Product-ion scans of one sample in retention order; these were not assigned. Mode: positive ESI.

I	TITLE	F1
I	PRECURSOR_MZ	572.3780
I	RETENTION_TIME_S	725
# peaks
115.081 : 0.403
117.090 : 1.000
117.098 : 0.285
175.132 : 0.891
233.171 : 0.338
250.731 : 0.234
255.161 : 0.291
323.029 : 0.347
355.409 : 0.281
371.243 : 0.544
413.134 : 0.234
429.272 : 0.244
447.292 : 0.413
515.338 : 0.244
528.280 : 0.234
544.664 : 0.685
560.304 : 0.291
572.376 : 0.631
$$$$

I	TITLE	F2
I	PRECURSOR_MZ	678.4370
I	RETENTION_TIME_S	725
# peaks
111.124 : 0.286
138.104 : 0.385
367.194 : 0.406
391.236 : 1.000
399.264 : 0.494
409.173 : 0.648
432.322 : 0.439
529.644 : 0.286
529.991 : 0.330
559.336 : 0.297
592.576 : 0.330
596.341 : 0.374
606.888 : 0.385
607.833 : 0.308
636.943 : 0.319
659.679 : 0.341
660.751 : 0.769
661.443 : 0.363
$$$$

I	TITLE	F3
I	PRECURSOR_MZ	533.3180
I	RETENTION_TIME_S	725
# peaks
89.063 : 0.707
101.053 : 0.396
133.086 : 0.586
144.077 : 0.414
161.042 : 0.552
162.056 : 1.000
215.100 : 0.552
219.133 : 0.414
262.137 : 0.517
277.217 : 0.431
296.304 : 0.448
375.205 : 0.586
381.130 : 0.448
382.294 : 0.414
421.335 : 0.552
493.289 : 0.396
514.656 : 0.414
524.283 : 0.810
$$$$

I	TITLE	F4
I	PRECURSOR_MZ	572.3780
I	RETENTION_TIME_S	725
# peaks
117.094 : 0.587
118.092 : 0.275
175.131 : 0.240
175.141 : 1.000
210.206 : 0.240
229.077 : 0.323
233.191 : 0.222
291.215 : 0.263
371.244 : 0.228
389.265 : 0.437
441.495 : 0.222
449.326 : 0.222
488.076 : 0.270
505.345 : 0.311
544.011 : 0.341
544.347 : 0.293
546.389 : 0.228
562.354 : 0.281
$$$$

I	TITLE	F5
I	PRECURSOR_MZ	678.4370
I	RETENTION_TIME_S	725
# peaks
227.183 : 0.453
247.057 : 0.377
261.139 : 0.869
336.664 : 0.377
347.090 : 0.377
417.200 : 0.397
439.344 : 0.377
492.366 : 0.491
522.271 : 0.397
537.346 : 0.453
559.185 : 0.472
563.334 : 0.397
633.354 : 0.812
633.461 : 0.453
644.617 : 0.434
651.434 : 0.962
660.081 : 0.887
660.431 : 1.000
$$$$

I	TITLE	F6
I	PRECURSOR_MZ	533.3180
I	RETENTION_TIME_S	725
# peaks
89.055 : 0.276
111.072 : 0.253
144.073 : 0.310
177.121 : 0.264
190.128 : 0.460
206.080 : 1.000
226.950 : 0.333
245.122 : 0.471
282.065 : 0.368
291.064 : 0.264
405.306 : 0.276
464.011 : 0.448
483.409 : 0.862
483.826 : 0.322
514.658 : 0.310
524.294 : 0.287
$$$$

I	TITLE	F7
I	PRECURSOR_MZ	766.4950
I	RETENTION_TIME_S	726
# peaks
99.084 : 0.011
117.095 : 0.017
240.109 : 0.012
307.150 : 0.011
311.011 : 0.011
354.229 : 0.015
452.126 : 0.014
514.987 : 0.013
522.047 : 0.012
539.847 : 0.018
723.406 : 0.011
737.033 : 0.016
738.461 : 0.047
738.495 : 0.098
738.961 : 0.028
739.035 : 0.012
748.922 : 0.013
766.506 : 1.000
$$$$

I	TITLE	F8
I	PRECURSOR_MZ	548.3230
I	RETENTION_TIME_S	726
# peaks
72.087 : 0.337
148.122 : 0.289
236.123 : 0.482
247.105 : 0.663
279.235 : 0.325
282.159 : 0.361
332.072 : 0.361
423.273 : 0.289
441.954 : 0.482
470.891 : 0.289
487.381 : 0.301
492.297 : 0.626
492.518 : 0.289
503.145 : 0.422
507.113 : 0.337
529.664 : 0.868
530.009 : 0.879
530.339 : 1.000
$$$$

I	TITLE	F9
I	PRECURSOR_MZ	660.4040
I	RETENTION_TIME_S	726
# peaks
145.088 : 0.200
157.094 : 0.283
186.107 : 0.233
222.871 : 0.258
227.139 : 0.358
257.257 : 0.417
292.177 : 0.200
387.196 : 0.325
391.091 : 0.192
416.912 : 0.225
444.688 : 0.200
513.312 : 0.258
547.752 : 0.325
563.782 : 0.217
620.424 : 0.292
625.428 : 1.000
626.405 : 0.192
649.148 : 0.342
$$$$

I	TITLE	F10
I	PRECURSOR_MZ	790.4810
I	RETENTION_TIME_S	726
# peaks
112.898 : 0.212
131.103 : 0.165
175.137 : 0.259
309.202 : 0.219
333.218 : 0.172
380.175 : 0.172
441.272 : 0.196
519.297 : 0.188
544.347 : 0.541
561.898 : 0.196
612.390 : 0.204
700.952 : 0.204
754.404 : 0.274
760.984 : 0.698
761.487 : 1.000
761.971 : 0.166
761.989 : 0.316
768.486 : 0.353
$$$$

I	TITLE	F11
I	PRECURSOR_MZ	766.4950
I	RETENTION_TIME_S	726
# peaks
89.058 : 0.172
161.121 : 0.103
241.127 : 0.131
285.112 : 0.094
292.223 : 0.098
327.105 : 0.115
371.178 : 0.094
379.168 : 0.098
443.038 : 0.107
515.652 : 0.127
528.693 : 0.103
622.454 : 0.123
670.172 : 0.180
720.104 : 0.246
724.484 : 0.094
738.471 : 1.000
738.981 : 0.910
759.203 : 0.123
$$$$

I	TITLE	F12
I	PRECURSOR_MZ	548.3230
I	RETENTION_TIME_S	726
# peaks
222.159 : 0.198
236.130 : 0.334
245.111 : 0.207
287.705 : 0.370
301.162 : 0.252
321.076 : 0.189
326.271 : 0.225
326.990 : 0.198
331.957 : 0.189
350.219 : 0.189
447.332 : 0.225
497.403 : 0.297
504.351 : 0.406
519.825 : 0.505
529.332 : 0.279
529.655 : 1.000
530.664 : 0.198
531.100 : 0.252
$$$$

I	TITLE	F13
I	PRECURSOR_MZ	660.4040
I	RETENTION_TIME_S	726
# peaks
172.108 : 0.459
273.176 : 0.426
314.994 : 0.443
317.954 : 0.738
360.725 : 0.885
387.187 : 0.459
387.198 : 0.780
430.106 : 0.426
486.300 : 0.754
515.654 : 0.541
517.359 : 0.688
518.810 : 0.984
625.439 : 0.590
626.452 : 0.492
637.391 : 0.443
640.392 : 0.492
643.456 : 1.000
643.489 : 0.475
$$$$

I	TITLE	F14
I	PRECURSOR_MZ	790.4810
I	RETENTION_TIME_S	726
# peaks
419.202 : 0.016
455.289 : 0.018
526.104 : 0.031
548.647 : 0.018
584.502 : 0.016
623.228 : 0.030
632.978 : 0.018
633.237 : 0.020
717.677 : 0.026
738.467 : 0.024
760.447 : 0.016
760.476 : 0.016
760.512 : 0.054
760.964 : 0.016
761.516 : 0.015
767.469 : 0.018
776.499 : 0.015
790.492 : 1.000
$$$$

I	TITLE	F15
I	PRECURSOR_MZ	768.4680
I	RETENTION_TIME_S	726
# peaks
127.073 : 0.008
203.146 : 0.010
265.167 : 0.007
503.575 : 0.008
505.341 : 0.009
508.955 : 0.010
533.457 : 0.009
548.189 : 0.009
581.114 : 0.009
601.389 : 0.009
604.414 : 0.007
661.311 : 0.010
738.477 : 0.022
738.500 : 0.008
738.970 : 0.021
738.986 : 0.038
739.475 : 0.015
768.474 : 1.000
$$$$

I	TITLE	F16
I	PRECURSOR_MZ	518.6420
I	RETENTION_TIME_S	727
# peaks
87.047 : 1.000
160.124 : 0.562
169.087 : 0.439
202.088 : 0.404
221.190 : 0.386
249.119 : 0.631
318.198 : 0.491
342.770 : 0.421
376.175 : 0.421
397.144 : 0.474
402.135 : 0.439
460.351 : 0.404
472.331 : 0.562
475.321 : 0.859
477.362 : 0.649
499.957 : 0.456
499.988 : 0.596
500.310 : 0.859
$$$$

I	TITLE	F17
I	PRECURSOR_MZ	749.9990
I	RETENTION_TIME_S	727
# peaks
166.088 : 0.060
181.936 : 0.032
194.160 : 0.112
295.704 : 0.034
346.233 : 0.052
357.347 : 0.043
390.878 : 0.045
409.144 : 0.040
461.261 : 0.050
571.504 : 0.040
583.890 : 0.047
644.349 : 0.034
704.939 : 0.057
716.462 : 1.000
716.934 : 0.089
716.963 : 0.405
717.471 : 0.425
732.443 : 0.065
$$$$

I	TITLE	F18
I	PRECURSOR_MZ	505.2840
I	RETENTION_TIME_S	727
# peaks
133.081 : 0.597
135.114 : 0.806
141.162 : 0.452
149.018 : 0.387
159.121 : 0.629
181.114 : 0.484
197.922 : 0.436
247.062 : 0.468
247.095 : 0.371
253.144 : 0.387
288.284 : 0.645
309.146 : 0.387
367.183 : 0.452
415.374 : 1.000
422.943 : 0.452
457.268 : 0.387
464.312 : 0.436
470.357 : 0.436
$$$$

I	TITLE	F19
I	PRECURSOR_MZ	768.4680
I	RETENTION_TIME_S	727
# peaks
133.086 : 0.016
153.090 : 0.010
187.135 : 0.011
211.103 : 0.012
279.190 : 0.014
412.312 : 0.015
493.190 : 0.017
537.370 : 0.021
540.269 : 0.013
544.840 : 0.012
623.612 : 0.015
738.463 : 0.013
738.493 : 0.055
738.985 : 0.063
739.469 : 0.028
739.484 : 0.057
746.467 : 0.046
768.471 : 1.000
$$$$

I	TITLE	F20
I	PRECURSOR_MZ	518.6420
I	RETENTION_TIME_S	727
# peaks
89.065 : 0.289
133.085 : 0.374
178.158 : 0.349
197.120 : 0.614
220.171 : 0.542
234.159 : 0.386
235.068 : 0.325
270.174 : 0.253
280.132 : 0.277
288.100 : 0.325
298.224 : 0.265
317.107 : 0.265
338.396 : 0.530
389.371 : 0.289
406.154 : 0.386
473.316 : 1.000
483.386 : 0.277
500.320 : 0.325
$$$$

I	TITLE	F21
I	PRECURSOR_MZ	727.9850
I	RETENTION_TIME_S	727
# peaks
89.062 : 0.067
144.077 : 0.095
151.079 : 0.075
166.095 : 0.096
177.121 : 0.042
210.116 : 0.054
322.741 : 0.193
485.346 : 0.078
536.469 : 0.047
560.888 : 0.162
694.444 : 1.000
694.468 : 0.279
694.941 : 0.743
694.967 : 0.261
695.445 : 0.206
695.480 : 0.062
701.935 : 0.069
710.104 : 0.109
$$$$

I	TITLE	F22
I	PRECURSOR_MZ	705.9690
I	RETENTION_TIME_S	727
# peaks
88.053 : 0.135
89.062 : 0.151
133.084 : 0.126
144.077 : 0.117
184.062 : 0.237
188.103 : 0.138
210.124 : 0.104
249.169 : 0.083
289.180 : 0.227
421.242 : 0.111
431.293 : 0.273
579.333 : 0.092
662.432 : 0.144
664.464 : 0.181
672.422 : 0.687
672.444 : 0.661
672.461 : 0.438
672.945 : 1.000
$$$$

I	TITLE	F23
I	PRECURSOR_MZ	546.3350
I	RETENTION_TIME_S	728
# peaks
109.096 : 0.397
142.160 : 0.414
156.110 : 1.000
174.119 : 0.862
224.785 : 0.431
301.084 : 0.431
317.954 : 0.603
327.051 : 0.431
337.068 : 0.414
351.715 : 0.397
367.194 : 0.414
464.185 : 0.828
469.242 : 0.759
478.366 : 0.689
487.330 : 0.431
519.331 : 0.465
520.334 : 0.672
529.146 : 0.724
$$$$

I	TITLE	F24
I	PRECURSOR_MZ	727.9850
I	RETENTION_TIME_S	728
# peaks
161.117 : 0.049
177.116 : 0.032
348.183 : 0.060
359.739 : 0.069
436.339 : 0.035
462.293 : 0.030
539.390 : 0.029
628.416 : 0.052
672.961 : 0.064
687.452 : 0.032
694.390 : 0.041
694.438 : 0.634
694.457 : 0.508
694.946 : 1.000
695.431 : 0.153
695.460 : 0.206
703.194 : 0.035
711.435 : 0.063
$$$$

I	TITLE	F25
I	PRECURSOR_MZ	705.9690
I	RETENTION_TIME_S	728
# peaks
144.073 : 0.138
178.108 : 0.166
188.108 : 0.111
210.120 : 0.096
224.059 : 0.129
273.172 : 0.094
281.692 : 0.105
472.357 : 0.146
559.861 : 0.099
644.920 : 0.115
672.435 : 1.000
672.463 : 0.323
672.912 : 0.275
672.933 : 0.705
672.957 : 0.158
673.438 : 0.129
673.455 : 0.245
673.919 : 0.138
$$$$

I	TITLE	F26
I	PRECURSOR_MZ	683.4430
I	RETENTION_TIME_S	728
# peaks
89.062 : 0.141
113.059 : 0.113
144.075 : 0.210
153.112 : 0.184
166.090 : 0.608
333.192 : 0.133
347.262 : 0.144
368.178 : 0.124
375.211 : 0.105
377.232 : 0.093
421.241 : 0.126
509.312 : 0.090
542.201 : 0.283
565.404 : 0.116
650.398 : 0.233
650.434 : 1.000
650.918 : 0.422
660.447 : 0.218
$$$$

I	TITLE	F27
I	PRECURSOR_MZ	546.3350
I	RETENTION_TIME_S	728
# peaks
89.060 : 0.479
140.076 : 0.761
201.103 : 0.587
233.234 : 0.522
260.142 : 0.544
274.224 : 0.522
346.197 : 0.544
384.116 : 0.544
391.178 : 0.739
391.312 : 0.957
395.307 : 1.000
421.151 : 0.783
422.404 : 0.522
450.288 : 0.674
461.275 : 0.739
499.367 : 0.500
511.230 : 0.522
534.333 : 0.718
$$$$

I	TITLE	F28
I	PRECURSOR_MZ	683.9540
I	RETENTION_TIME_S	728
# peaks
89.061 : 0.075
122.068 : 0.082
133.083 : 0.162
144.085 : 0.085
166.088 : 0.140
173.114 : 0.082
177.112 : 0.139
210.113 : 0.092
233.211 : 0.082
344.260 : 0.082
409.131 : 0.085
499.985 : 0.097
503.344 : 0.095
507.283 : 0.202
650.417 : 1.000
650.910 : 0.358
650.938 : 0.584
651.421 : 0.274
$$$$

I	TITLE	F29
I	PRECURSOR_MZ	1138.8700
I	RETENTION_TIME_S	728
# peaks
81.058 : 0.284
175.132 : 0.272
254.837 : 0.272
291.224 : 0.309
292.227 : 0.383
629.390 : 0.333
659.420 : 0.296
669.896 : 0.296
672.428 : 1.000
701.439 : 0.259
714.214 : 0.296
716.959 : 0.529
861.777 : 0.321
1005.583 : 0.296
1013.697 : 0.309
1052.946 : 0.346
1056.926 : 0.296
1121.832 : 0.259
$$$$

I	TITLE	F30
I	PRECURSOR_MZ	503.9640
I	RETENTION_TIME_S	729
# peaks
139.031 : 0.381
143.108 : 0.381
149.137 : 0.397
175.138 : 0.572
177.104 : 0.365
237.153 : 0.492
290.074 : 0.429
347.268 : 0.778
359.286 : 0.381
364.321 : 0.794
386.172 : 0.413
435.256 : 0.397
453.110 : 0.444
463.318 : 1.000
464.361 : 0.492
467.350 : 0.476
486.315 : 0.397
496.219 : 0.397
$$$$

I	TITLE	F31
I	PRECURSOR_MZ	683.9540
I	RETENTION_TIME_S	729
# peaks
89.060 : 0.066
133.092 : 0.057
144.076 : 0.040
221.139 : 0.102
300.248 : 0.065
300.746 : 0.083
302.801 : 0.045
377.224 : 0.040
454.787 : 0.065
494.389 : 0.048
552.205 : 0.048
643.454 : 0.041
645.380 : 0.046
650.419 : 0.836
650.923 : 1.000
650.959 : 0.106
651.431 : 0.195
661.427 : 0.083
$$$$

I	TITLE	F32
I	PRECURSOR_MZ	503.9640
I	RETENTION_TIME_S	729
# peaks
121.034 : 0.698
143.083 : 0.628
164.927 : 0.768
180.987 : 0.768
231.102 : 0.698
237.112 : 0.535
295.168 : 0.512
296.169 : 0.558
307.242 : 0.465
346.198 : 0.698
376.274 : 0.465
377.230 : 0.535
422.954 : 0.465
424.250 : 0.512
459.281 : 0.605
463.332 : 0.605
483.463 : 0.628
485.976 : 1.000
$$$$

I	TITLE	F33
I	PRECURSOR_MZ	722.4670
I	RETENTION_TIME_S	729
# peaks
133.090 : 0.197
145.091 : 0.107
188.102 : 0.107
217.185 : 0.152
431.271 : 0.142
485.113 : 0.097
545.405 : 0.188
547.486 : 0.107
605.992 : 0.139
616.201 : 0.097
637.909 : 0.107
642.833 : 0.146
650.922 : 0.337
655.947 : 0.188
672.928 : 0.291
680.929 : 0.155
694.445 : 1.000
694.953 : 0.427
$$$$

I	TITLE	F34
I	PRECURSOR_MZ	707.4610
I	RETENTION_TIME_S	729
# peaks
133.087 : 0.097
227.200 : 0.107
254.849 : 0.100
297.182 : 0.207
339.257 : 0.100
439.929 : 0.107
606.915 : 0.204
650.426 : 1.000
672.464 : 0.116
672.852 : 0.139
672.941 : 0.142
673.435 : 0.864
673.934 : 0.443
673.970 : 0.139
674.464 : 0.301
678.447 : 0.107
679.441 : 0.136
699.727 : 0.165
$$$$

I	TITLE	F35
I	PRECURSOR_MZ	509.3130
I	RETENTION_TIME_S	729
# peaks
73.032 : 0.627
80.952 : 0.343
133.085 : 0.358
162.055 : 0.373
178.018 : 0.343
207.067 : 0.448
247.122 : 0.373
251.068 : 0.537
254.813 : 0.642
263.086 : 0.343
265.027 : 0.358
299.322 : 0.314
339.046 : 0.358
377.219 : 0.478
395.153 : 0.388
426.812 : 0.388
463.413 : 0.493
468.315 : 1.000
$$$$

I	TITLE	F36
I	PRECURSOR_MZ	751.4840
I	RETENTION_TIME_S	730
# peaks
244.162 : 0.137
266.179 : 0.079
273.112 : 0.084
280.968 : 0.109
368.841 : 0.112
517.357 : 0.257
608.278 : 0.119
628.345 : 0.102
628.400 : 0.119
650.925 : 0.259
651.438 : 0.084
672.440 : 0.102
693.962 : 0.208
694.450 : 0.099
694.985 : 0.152
706.893 : 0.097
722.416 : 0.104
751.488 : 1.000
$$$$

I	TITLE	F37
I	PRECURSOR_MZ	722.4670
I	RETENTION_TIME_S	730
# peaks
89.072 : 0.011
117.094 : 0.012
175.138 : 0.007
228.965 : 0.009
381.742 : 0.010
413.668 : 0.019
467.323 : 0.011
525.802 : 0.007
614.350 : 0.012
642.207 : 0.011
650.912 : 0.027
659.311 : 0.008
675.384 : 0.011
680.422 : 0.015
694.438 : 0.027
694.961 : 0.014
710.430 : 0.007
722.477 : 1.000
$$$$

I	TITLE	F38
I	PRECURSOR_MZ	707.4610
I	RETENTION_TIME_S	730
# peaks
145.108 : 0.301
214.807 : 1.000
236.188 : 0.229
259.175 : 0.203
512.276 : 0.268
551.514 : 0.235
590.226 : 0.203
594.368 : 0.758
607.379 : 0.288
628.911 : 0.209
650.421 : 0.771
650.453 : 0.248
650.921 : 0.274
673.438 : 0.758
673.945 : 0.281
674.437 : 0.379
689.388 : 0.209
690.610 : 0.222
$$$$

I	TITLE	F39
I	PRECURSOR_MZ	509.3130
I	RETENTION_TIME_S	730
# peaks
183.094 : 0.400
197.122 : 0.383
213.054 : 0.650
236.138 : 0.367
281.252 : 0.383
292.136 : 0.567
333.042 : 1.000
359.956 : 0.367
386.065 : 0.350
403.378 : 0.350
410.274 : 0.950
439.796 : 0.900
453.123 : 0.333
465.374 : 0.350
469.256 : 0.600
478.816 : 0.400
488.316 : 0.717
489.318 : 0.633
$$$$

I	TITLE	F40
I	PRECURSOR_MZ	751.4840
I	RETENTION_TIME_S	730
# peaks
345.026 : 0.043
372.718 : 0.044
411.136 : 0.046
442.208 : 0.043
475.779 : 0.043
539.303 : 0.060
548.252 : 0.043
553.908 : 0.076
606.405 : 0.113
616.664 : 0.066
622.419 : 0.046
628.417 : 0.156
650.420 : 0.259
670.995 : 0.044
673.425 : 0.048
674.443 : 0.066
686.940 : 0.067
751.493 : 1.000
$$$$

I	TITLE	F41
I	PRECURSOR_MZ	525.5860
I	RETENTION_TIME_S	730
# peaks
89.062 : 0.140
133.084 : 0.270
177.111 : 0.154
177.123 : 0.157
199.029 : 0.075
215.186 : 0.082
229.170 : 0.096
327.199 : 0.228
327.211 : 0.111
367.067 : 0.082
387.242 : 0.078
443.769 : 0.205
454.285 : 0.102
454.358 : 0.072
463.390 : 0.154
485.364 : 1.000
509.057 : 0.089
516.306 : 0.085
$$$$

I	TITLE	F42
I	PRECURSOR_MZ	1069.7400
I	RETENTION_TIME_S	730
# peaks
375.895 : 0.229
529.295 : 0.277
628.395 : 0.518
629.419 : 0.735
629.447 : 0.337
650.422 : 0.277
672.458 : 1.000
672.926 : 0.229
672.960 : 0.337
716.482 : 0.325
726.336 : 0.229
758.400 : 0.241
874.300 : 0.229
890.110 : 0.337
973.176 : 0.265
990.921 : 0.253
1019.510 : 0.277
1025.450 : 0.518
$$$$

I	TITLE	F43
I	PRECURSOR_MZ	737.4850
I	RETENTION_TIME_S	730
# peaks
59.052 : 0.549
248.816 : 0.300
492.979 : 0.637
502.696 : 0.774
577.136 : 0.462
584.870 : 0.312
585.389 : 0.312
599.928 : 0.412
604.489 : 0.412
617.846 : 0.325
628.412 : 0.337
628.914 : 0.300
629.421 : 0.312
650.425 : 1.000
650.931 : 0.300
680.916 : 0.362
704.749 : 0.574
720.485 : 0.312
$$$$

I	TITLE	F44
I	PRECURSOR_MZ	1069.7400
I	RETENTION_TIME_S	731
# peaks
608.406 : 0.022
634.017 : 0.007
638.056 : 0.017
650.416 : 0.007
650.926 : 0.009
678.301 : 0.007
692.037 : 0.008
772.907 : 0.024
802.156 : 0.007
825.518 : 0.011
829.277 : 0.010
850.505 : 0.009
866.269 : 0.008
867.259 : 0.010
928.117 : 0.007
1053.207 : 0.011
1060.830 : 0.008
1069.725 : 1.000
$$$$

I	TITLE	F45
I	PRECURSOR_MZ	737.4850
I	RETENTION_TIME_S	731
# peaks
185.112 : 0.058
201.124 : 0.087
201.157 : 0.096
237.190 : 0.054
255.128 : 0.056
275.115 : 0.058
305.157 : 0.047
448.206 : 0.058
479.240 : 0.060
561.632 : 0.047
616.507 : 0.047
620.431 : 0.054
631.892 : 0.051
639.501 : 0.076
650.915 : 0.056
681.423 : 0.076
687.419 : 0.056
737.491 : 1.000
$$$$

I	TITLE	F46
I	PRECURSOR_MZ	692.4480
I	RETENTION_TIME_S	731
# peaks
151.111 : 0.237
217.095 : 0.307
336.324 : 0.298
385.116 : 0.316
447.057 : 0.360
452.790 : 0.254
551.536 : 0.289
562.356 : 0.316
563.863 : 0.219
576.914 : 0.561
590.397 : 0.289
606.891 : 0.456
606.912 : 0.368
629.409 : 0.368
637.882 : 0.386
650.440 : 0.930
650.921 : 1.000
674.793 : 0.342
$$$$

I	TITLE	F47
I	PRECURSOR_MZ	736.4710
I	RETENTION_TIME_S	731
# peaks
87.048 : 0.048
259.177 : 0.070
562.363 : 0.056
584.801 : 0.083
584.880 : 0.091
585.387 : 0.068
606.395 : 0.174
606.897 : 0.174
607.035 : 0.052
607.390 : 0.062
636.895 : 0.200
650.031 : 0.083
664.383 : 0.047
678.953 : 0.074
690.148 : 0.081
702.412 : 0.047
710.405 : 0.062
736.475 : 1.000
$$$$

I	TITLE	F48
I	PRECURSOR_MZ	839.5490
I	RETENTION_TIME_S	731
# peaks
64.978 : 0.034
337.215 : 0.030
377.205 : 0.031
427.005 : 0.050
542.369 : 0.042
571.290 : 0.031
595.756 : 0.031
606.896 : 0.073
614.382 : 0.037
622.367 : 0.037
633.833 : 0.033
666.073 : 0.031
738.121 : 0.031
783.407 : 0.116
787.037 : 0.036
807.201 : 0.039
830.864 : 0.043
839.562 : 1.000
$$$$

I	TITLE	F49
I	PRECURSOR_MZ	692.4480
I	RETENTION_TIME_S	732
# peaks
59.053 : 0.073
87.046 : 0.099
193.116 : 0.065
225.259 : 0.070
231.202 : 0.063
259.174 : 0.148
274.178 : 0.073
305.101 : 0.063
312.327 : 0.082
379.238 : 0.080
549.311 : 0.080
562.875 : 0.068
605.827 : 0.078
645.465 : 0.109
650.434 : 0.073
650.911 : 0.099
671.974 : 0.063
692.457 : 1.000
$$$$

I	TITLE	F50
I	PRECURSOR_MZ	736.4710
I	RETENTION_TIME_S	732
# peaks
131.112 : 0.116
133.083 : 0.054
359.195 : 0.081
456.662 : 0.054
517.001 : 0.062
542.999 : 0.052
569.994 : 0.086
584.380 : 0.111
584.879 : 0.054
592.227 : 0.076
606.885 : 0.108
613.941 : 0.197
624.357 : 0.052
652.088 : 0.047
679.353 : 0.101
698.514 : 0.059
707.455 : 0.059
736.466 : 1.000
$$$$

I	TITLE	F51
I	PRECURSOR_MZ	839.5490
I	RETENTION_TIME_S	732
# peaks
101.104 : 0.048
158.965 : 0.020
247.827 : 0.021
256.256 : 0.025
461.295 : 0.017
467.695 : 0.050
519.334 : 0.016
532.313 : 0.029
604.955 : 0.030
607.382 : 0.030
629.915 : 0.026
648.430 : 0.017
677.246 : 0.019
691.264 : 0.017
781.361 : 0.023
822.554 : 0.017
822.617 : 0.021
839.546 : 1.000
$$$$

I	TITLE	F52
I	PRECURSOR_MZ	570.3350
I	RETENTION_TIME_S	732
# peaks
81.076 : 0.125
89.050 : 0.186
89.060 : 0.836
102.072 : 0.255
115.079 : 0.163
133.088 : 1.000
175.098 : 0.300
177.121 : 0.411
199.135 : 0.144
233.181 : 0.209
239.156 : 0.144
309.196 : 0.190
395.223 : 0.129
445.280 : 0.194
525.203 : 0.152
528.794 : 0.152
540.352 : 0.426
540.867 : 0.300
$$$$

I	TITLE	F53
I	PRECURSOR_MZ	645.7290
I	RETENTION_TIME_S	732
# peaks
85.068 : 0.481
101.060 : 0.481
117.095 : 0.481
156.068 : 0.442
157.098 : 0.442
214.141 : 0.442
323.118 : 0.423
399.281 : 0.481
506.341 : 0.519
543.492 : 0.731
548.677 : 0.481
562.365 : 0.577
584.377 : 1.000
604.310 : 0.519
619.725 : 0.538
626.077 : 0.616
628.527 : 0.692
640.679 : 0.442
$$$$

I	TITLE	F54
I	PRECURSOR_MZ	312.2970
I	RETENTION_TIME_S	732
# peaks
74.064 : 0.060
81.073 : 0.095
95.094 : 0.052
102.089 : 0.079
130.126 : 0.161
140.986 : 0.045
151.049 : 0.050
153.129 : 0.076
158.152 : 0.116
158.167 : 0.083
186.138 : 0.043
200.134 : 0.052
211.151 : 0.045
238.255 : 0.045
256.265 : 1.000
257.114 : 0.110
257.258 : 0.058
268.208 : 0.052
$$$$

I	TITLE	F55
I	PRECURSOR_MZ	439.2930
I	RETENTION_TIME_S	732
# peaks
95.091 : 0.326
129.022 : 0.207
133.090 : 0.170
147.104 : 0.274
161.094 : 0.193
192.056 : 0.207
198.111 : 0.207
243.126 : 0.437
273.261 : 0.252
307.250 : 1.000
332.689 : 0.333
338.202 : 0.193
353.318 : 0.289
357.152 : 0.185
398.265 : 0.645
399.250 : 0.185
399.271 : 0.674
421.339 : 0.193
$$$$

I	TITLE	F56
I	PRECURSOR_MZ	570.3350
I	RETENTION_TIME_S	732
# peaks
89.060 : 0.387
90.067 : 0.172
99.073 : 0.108
113.131 : 0.125
117.089 : 0.121
124.075 : 0.175
124.081 : 0.115
133.086 : 1.000
177.113 : 0.219
180.201 : 0.111
184.899 : 0.158
206.068 : 0.111
294.210 : 0.178
423.011 : 0.185
494.060 : 0.138
540.368 : 0.249
540.863 : 0.138
541.385 : 0.122
$$$$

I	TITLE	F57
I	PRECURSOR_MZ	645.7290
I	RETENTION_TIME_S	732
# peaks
57.034 : 0.424
89.065 : 0.402
95.082 : 0.228
117.097 : 0.261
133.083 : 0.228
151.151 : 1.000
157.098 : 0.381
198.886 : 0.326
206.146 : 0.239
429.306 : 0.359
447.687 : 0.315
535.008 : 0.315
540.870 : 0.272
557.677 : 0.533
563.374 : 0.283
584.880 : 0.326
601.447 : 0.272
633.390 : 0.337
$$$$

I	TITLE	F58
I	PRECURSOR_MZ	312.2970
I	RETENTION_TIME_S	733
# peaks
55.056 : 0.051
67.053 : 0.066
70.076 : 0.058
91.054 : 0.063
113.081 : 0.058
122.074 : 0.053
156.083 : 0.070
156.141 : 0.051
172.096 : 0.090
180.904 : 0.051
203.147 : 0.075
213.139 : 0.075
245.077 : 0.073
256.079 : 0.053
256.261 : 1.000
256.274 : 0.582
257.258 : 0.102
304.688 : 0.061
$$$$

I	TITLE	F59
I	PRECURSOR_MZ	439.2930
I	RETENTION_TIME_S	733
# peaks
80.949 : 0.339
107.057 : 0.407
133.085 : 0.390
199.144 : 0.492
201.129 : 0.356
205.205 : 0.373
219.211 : 0.356
226.083 : 0.407
282.108 : 0.576
353.334 : 1.000
357.153 : 0.390
361.235 : 0.356
398.115 : 0.475
399.202 : 0.458
399.283 : 0.678
399.301 : 0.492
403.236 : 0.424
439.287 : 0.407
$$$$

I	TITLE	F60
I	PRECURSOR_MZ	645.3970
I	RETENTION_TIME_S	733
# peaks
133.086 : 0.800
148.931 : 1.000
233.184 : 0.740
288.029 : 0.460
458.229 : 0.480
469.303 : 0.500
493.328 : 0.820
495.245 : 0.460
495.654 : 0.540
541.022 : 0.440
541.366 : 0.420
552.230 : 0.420
585.365 : 0.420
603.204 : 0.500
605.316 : 0.520
612.464 : 0.480
616.654 : 0.500
626.398 : 0.520
$$$$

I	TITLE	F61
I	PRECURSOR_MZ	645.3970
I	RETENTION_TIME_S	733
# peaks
89.069 : 0.521
175.133 : 0.521
187.135 : 0.812
197.084 : 0.667
217.085 : 0.562
272.977 : 0.646
437.931 : 0.625
446.256 : 0.708
491.261 : 0.729
518.339 : 0.562
539.342 : 0.771
541.359 : 0.521
582.382 : 1.000
584.369 : 0.562
587.474 : 0.708
625.119 : 0.687
626.081 : 0.604
626.733 : 0.625
$$$$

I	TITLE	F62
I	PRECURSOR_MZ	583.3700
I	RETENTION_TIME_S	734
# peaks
418.117 : 0.882
522.454 : 1.000
$$$$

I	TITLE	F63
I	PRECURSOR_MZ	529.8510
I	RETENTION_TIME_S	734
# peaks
89.058 : 0.543
89.062 : 0.219
114.080 : 0.234
121.070 : 0.383
177.100 : 0.219
189.126 : 0.180
194.116 : 0.352
310.234 : 0.234
340.857 : 0.219
392.169 : 0.266
415.396 : 0.367
422.222 : 0.227
472.335 : 0.219
472.902 : 0.266
489.408 : 0.954
496.334 : 0.871
496.813 : 0.192
496.835 : 1.000
$$$$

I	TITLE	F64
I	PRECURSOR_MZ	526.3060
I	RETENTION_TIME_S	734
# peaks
83.085 : 0.077
85.101 : 0.077
89.059 : 0.322
133.085 : 1.000
161.132 : 0.116
177.115 : 0.252
183.183 : 0.284
223.157 : 0.126
280.156 : 0.113
313.244 : 0.081
327.201 : 0.081
362.961 : 0.090
371.229 : 0.074
426.199 : 0.077
486.330 : 0.123
496.332 : 0.161
496.843 : 0.152
496.858 : 0.155
$$$$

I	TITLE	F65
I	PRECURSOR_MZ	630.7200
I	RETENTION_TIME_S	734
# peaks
59.049 : 1.000
161.120 : 0.387
210.122 : 0.500
287.835 : 0.387
374.228 : 0.435
404.082 : 0.403
413.254 : 0.678
441.970 : 0.468
443.254 : 0.451
450.962 : 0.468
484.155 : 0.403
512.616 : 0.403
518.842 : 0.871
536.334 : 0.435
581.307 : 0.451
594.437 : 0.419
597.365 : 0.532
602.452 : 0.403
$$$$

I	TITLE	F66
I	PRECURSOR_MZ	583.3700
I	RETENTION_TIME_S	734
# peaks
214.120 : 0.948
457.761 : 1.000
$$$$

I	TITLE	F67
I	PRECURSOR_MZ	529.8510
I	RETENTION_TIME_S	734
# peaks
93.071 : 0.305
97.105 : 0.295
144.078 : 0.305
150.062 : 0.432
186.893 : 0.295
188.095 : 0.253
254.135 : 0.253
286.141 : 0.263
327.260 : 0.295
375.199 : 0.326
377.215 : 0.263
415.911 : 0.274
457.242 : 0.263
494.401 : 0.284
496.329 : 1.000
496.819 : 0.695
496.843 : 0.442
501.312 : 0.347
$$$$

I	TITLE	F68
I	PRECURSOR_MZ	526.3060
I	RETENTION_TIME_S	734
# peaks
89.056 : 0.288
89.061 : 0.468
102.062 : 0.291
102.067 : 0.279
117.090 : 0.639
133.083 : 0.711
133.091 : 0.439
240.876 : 0.581
258.182 : 0.326
266.159 : 0.314
405.297 : 0.279
475.291 : 0.535
485.319 : 0.302
485.389 : 0.349
486.333 : 0.302
492.296 : 0.291
496.833 : 1.000
526.306 : 0.314
$$$$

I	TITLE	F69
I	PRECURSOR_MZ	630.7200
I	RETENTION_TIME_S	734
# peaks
99.083 : 0.562
117.089 : 0.375
125.100 : 0.468
159.141 : 0.797
175.137 : 0.391
317.220 : 1.000
359.168 : 0.344
376.221 : 0.828
475.818 : 0.422
492.832 : 0.515
505.306 : 0.422
518.833 : 0.531
545.352 : 0.781
547.363 : 0.468
556.357 : 0.453
573.393 : 0.328
597.371 : 0.406
623.403 : 0.734
$$$$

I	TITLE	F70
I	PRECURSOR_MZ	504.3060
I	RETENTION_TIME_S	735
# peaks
83.050 : 0.217
89.062 : 0.359
124.079 : 0.250
128.145 : 0.228
133.085 : 1.000
146.089 : 0.272
155.100 : 0.228
178.925 : 0.239
237.026 : 0.261
247.023 : 0.239
266.111 : 0.228
343.302 : 0.315
402.364 : 0.250
463.319 : 0.826
464.311 : 0.283
474.818 : 0.228
475.322 : 0.402
482.189 : 0.228
$$$$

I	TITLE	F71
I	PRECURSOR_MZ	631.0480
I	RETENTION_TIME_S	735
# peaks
81.030 : 0.352
117.091 : 0.901
140.075 : 0.338
177.063 : 0.732
211.961 : 0.310
234.175 : 0.366
268.161 : 0.324
273.323 : 0.366
407.146 : 0.662
458.125 : 0.338
496.327 : 0.690
530.016 : 0.493
532.838 : 0.352
533.372 : 0.408
539.511 : 0.324
548.735 : 0.521
606.385 : 1.000
623.415 : 0.338
$$$$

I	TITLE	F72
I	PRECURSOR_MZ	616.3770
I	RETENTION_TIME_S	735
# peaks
117.098 : 0.695
131.070 : 0.631
190.917 : 0.804
208.147 : 0.587
210.147 : 0.783
255.150 : 0.522
306.295 : 1.000
339.854 : 0.826
377.901 : 0.761
414.266 : 0.544
415.253 : 0.544
416.252 : 0.631
437.227 : 0.631
558.386 : 0.544
583.397 : 0.652
583.893 : 0.544
596.703 : 0.739
599.481 : 0.717
$$$$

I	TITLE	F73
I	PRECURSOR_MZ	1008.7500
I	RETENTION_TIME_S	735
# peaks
133.088 : 0.035
161.115 : 0.056
224.161 : 0.035
313.304 : 0.070
442.277 : 0.052
518.825 : 0.039
529.325 : 0.043
595.466 : 0.038
656.071 : 0.037
675.165 : 0.043
871.195 : 0.069
926.664 : 0.107
927.944 : 0.035
991.727 : 0.095
992.690 : 0.127
992.739 : 0.055
1004.880 : 0.035
1008.739 : 1.000
$$$$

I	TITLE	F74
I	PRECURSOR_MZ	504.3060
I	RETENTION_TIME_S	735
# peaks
89.056 : 1.000
124.081 : 0.412
131.079 : 0.532
133.085 : 0.572
134.093 : 0.332
147.086 : 0.319
155.113 : 0.439
177.118 : 0.386
216.063 : 0.359
216.919 : 0.279
306.278 : 0.332
366.255 : 0.466
399.331 : 0.452
458.421 : 0.332
463.269 : 0.319
463.333 : 0.651
463.365 : 0.293
474.323 : 0.718
$$$$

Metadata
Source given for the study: cover crops
Preparation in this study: Root exudates analyzed by UPLC coupled to Xevo G2-XS Q-TOF mass spectrometer in fast DDA mode.
Material: root exudate
Study: CoverCrop RootExudates LCMS/MS DDA
